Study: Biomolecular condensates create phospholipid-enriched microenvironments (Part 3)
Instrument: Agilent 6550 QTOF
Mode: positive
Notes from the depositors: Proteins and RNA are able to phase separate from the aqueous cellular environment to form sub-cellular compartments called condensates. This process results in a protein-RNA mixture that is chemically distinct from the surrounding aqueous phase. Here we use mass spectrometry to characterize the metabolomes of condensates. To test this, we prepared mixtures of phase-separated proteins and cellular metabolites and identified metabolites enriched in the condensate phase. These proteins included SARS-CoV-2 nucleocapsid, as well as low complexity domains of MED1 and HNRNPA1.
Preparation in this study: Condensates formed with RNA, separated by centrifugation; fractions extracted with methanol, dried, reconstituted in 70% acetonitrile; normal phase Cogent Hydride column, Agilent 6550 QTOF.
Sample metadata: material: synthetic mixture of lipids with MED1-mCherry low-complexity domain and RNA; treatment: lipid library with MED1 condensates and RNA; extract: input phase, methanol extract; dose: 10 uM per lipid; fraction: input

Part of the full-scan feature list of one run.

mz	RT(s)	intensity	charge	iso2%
381.300	8	1.2e3	-	-
451.449	9	1.6e3	-	-
218.175	9	1.1e3	-	-
147.117	10	1.1e3	-	-
262.201	11	1.2e3	-	-
100.076	11	1.1e3	-	-
265.179	12	1.5e3	-	-
141.127	13	1.8e3	-	-
386.360	13	1.7e3	-	-
202.108	13	1.5e3	-	-
458.417	13	1.2e3	-	-
163.148	14	1.3e3	-	-
318.265	15	1.1e3	-	-
225.112	16	1.4e3	-	-
290.233	16	1.4e3	-	-
399.320	17	1.3e3	-	-
239.128	17	1.1e3	-	-
443.388	18	1.5e3	-	-
413.416	18	1.3e3	-	-
486.413	18	1.2e3	-	-
357.355	18	1.2e3	-	-
287.276	18	1.0e3	-	-
427.394	19	2.2e3	-	-
343.265	19	1.9e3	-	-
170.119	19	1.5e3	-	-
511.489	19	1.2e3	-	-
384.276	19	1.2e3	-	-
143.071	21	2.0e3	-	-
472.364	21	1.1e3	-	-
307.226	22	2.0e3	-	-
439.379	22	1.9e3	-	-
360.311	22	1.9e3	-	-
318.262	22	1.5e3	-	-
240.201	22	1.4e3	-	-
254.219	22	1.3e3	-	-
255.266	22	1.3e3	-	-
479.445	22	1.2e3	-	-
387.292	22	1.2e3	-	-
497.435	22	1.2e3	-	-
296.265	22	9.2e2	-	-
429.374	23	1.0e3	-	-
411.384	24	1.8e3	-	-
150.092	24	1.7e3	-	-
381.300	24	1.4e3	-	-
274.236	24	1.4e3	-	-
566.549	24	1.4e3	-	-
202.108	24	1.1e3	-	-
399.364	25	2.0e3	-	-
250.181	25	1.7e3	-	-
166.087	25	1.5e3	-	-
538.553	25	1.4e3	-	-
312.218	25	1.4e3	-	-
256.157	25	1.3e3	-	-
282.213	25	1.1e3	-	-
385.385	26	1.6e3	-	-
449.434	26	8.9e2	-	-
538.482	27	1.6e3	-	-
442.423	27	1.6e3	-	-
263.201	27	1.5e3	-	-
481.425	27	1.5e3	-	-
268.235	27	1.4e3	-	-
469.443	27	1.3e3	-	-
388.268	27	1.3e3	-	-
280.162	27	1.2e3	-	-
411.352	28	2.4e3	-	-
453.429	28	1.8e3	-	-
416.302	28	1.2e3	-	-
341.271	29	3.4e3	-	-
141.128	29	1.5e3	-	-
402.355	29	1.4e3	-	-
195.174	29	1.2e3	-	-
412.309	29	1.2e3	-	-
395.316	29	1.2e3	-	-
453.366	29	1.1e3	-	-
212.171	29	1.1e3	-	-
179.143	30	1.6e3	-	-
402.285	30	1.4e3	-	-
410.401	30	1.3e3	-	-
276.182	30	1.2e3	-	-
196.138	30	1.2e3	-	-
393.336	31	1.6e3	-	-
437.434	31	1.5e3	-	-
430.386	31	1.3e3	-	-
335.222	32	1.7e3	-	-
197.190	32	1.5e3	-	-
209.189	37	3.4e4	-	-
171.138	37	3.3e4	-	-
239.163	37	2.9e4	-	-
433.103	37	2.8e4	-	-
641.108	37	2.7e4	-	-
872.185	37	2.5e4	-	-
149.060	37	2.5e4	-	-
299.258	37	2.3e4	-	-
271.226	37	2.2e4	-	-
313.238	39	2.3e4	-	-
203.106	40	3.1e4	-	-
253.264	41	3.3e4	-	-
257.176	41	2.4e4	-	-
354.286	42	2.5e4	-	-
271.191	43	2.8e4	-	-
